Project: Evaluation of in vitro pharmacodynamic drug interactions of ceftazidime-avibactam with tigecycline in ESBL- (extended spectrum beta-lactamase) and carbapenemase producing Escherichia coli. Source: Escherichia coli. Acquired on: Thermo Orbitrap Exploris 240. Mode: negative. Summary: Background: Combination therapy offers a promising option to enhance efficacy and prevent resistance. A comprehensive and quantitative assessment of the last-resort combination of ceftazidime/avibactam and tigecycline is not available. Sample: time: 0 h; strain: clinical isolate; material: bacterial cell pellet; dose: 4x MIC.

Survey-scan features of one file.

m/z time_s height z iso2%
134.8650 480 4.1e5 - -
189.8616 480 2.7e5 - -
219.8455 480 2.6e5 - -
134.8663 480 2.5e5 - -
221.8426 480 1.6e5 - -
191.8587 480 1.6e5 - -
206.9746 480 1.5e5 - -
119.9471 480 1.4e5 - -
169.8340 480 1.4e5 - -
258.8190 480 1.3e5 - -
213.8799 480 1.1e5 - -
210.9464 480 1.1e5 - -
85.9997 480 8.9e4 - -
261.8133 480 8.1e4 - -
178.8232 480 8.0e4 - -
193.8539 480 7.9e4 - -
300.7490 480 6.1e4 - -
195.8110 481 1.9e6 - -
153.8688 481 4.0e5 - -
110.8991 481 3.5e5 - -
269.2124 481 3.4e5 - -
201.8022 481 2.3e5 - -
297.2436 481 2.0e5 - -
136.8634 481 2.0e5 - -
146.9662 481 1.6e5 - -
187.8612 481 1.3e5 - -
105.9895 481 1.0e5 - -
171.1029 481 9.7e4 - -
332.6971 481 9.2e4 - -
112.8962 481 7.2e4 - -
295.2281 481 6.8e4 - -
101.0245 482 1.2e5 - -
123.9022 482 1.1e5 - -
334.6944 482 8.1e4 - -
89.0245 482 1.0e6 - -
83.0252 482 6.0e5 1 -
116.9726 482 2.9e5 - -
102.0561 482 1.1e5 - -
202.0264 482 1.1e5 - -
94.9655 482 9.3e4 - -
172.9581 482 8.2e4 - -
196.9945 482 8.0e4 - -
218.0065 482 6.9e4 - -
128.0355 483 6.3e5 - -
221.0308 483 5.5e5 - -
158.9951 483 2.5e5 - -
179.0382 483 1.4e5 - -
61.9884 484 2.1e6 - -
402.8335 484 9.8e4 - -
156.9632 484 2.2e5 - -
404.8308 484 9.2e4 - -
500.8102 484 7.9e4 - -
508.8806 484 6.4e4 - -
314.9803 485 1.2e5 - -
118.9309 485 1.2e5 - -
304.8562 485 1.1e5 - -
412.8624 485 9.8e4 - -
136.9417 485 8.7e4 - -
156.9827 485 8.4e4 - -
414.8599 485 7.1e4 - -
106.0412 485 7.0e4 - -
502.8075 485 6.5e4 - -
622.8311 485 3.0e5 1 69
430.8732 485 1.2e5 - -
510.8389 485 6.8e4 - -
608.8155 485 6.1e4 - -
338.9296 486 9.1e5 1 27
426.8779 486 8.1e5 1 54
328.9007 486 7.9e5 1 57
524.8545 486 4.7e5 1 64
299.0025 486 1.7e5 - -
356.9416 486 1.2e5 - -
818.7851 486 9.1e4 - -
314.8850 486 8.7e4 - -
355.9200 486 8.4e4 - -
728.8785 486 7.9e4 - -
528.8498 486 7.8e4 - -
626.8269 486 7.5e4 - -
820.7825 486 7.3e4 - -
332.8962 486 6.4e4 - -
646.8756 487 1.4e6 1 43
436.9067 487 8.0e5 1 32
744.8525 487 4.7e5 1 43
534.8833 487 4.2e5 1 43
532.9250 487 2.8e5 1 -
240.9523 487 2.5e5 - -
632.8600 487 2.4e5 1 48
454.9179 487 2.0e5 - -
230.9235 487 1.7e5 - -
630.9015 487 1.5e5 1 -
552.8943 487 1.3e5 - -
494.9567 487 1.2e5 1 43
722.8055 487 1.1e5 1 47
730.8367 487 1.1e5 - -
650.8717 487 8.5e4 - -
506.8885 487 7.6e4 - -
551.8733 487 7.6e4 - -
232.9207 487 7.0e4 - -
434.9484 487 5.5e5 1 20
842.8290 487 1.9e5 1 57
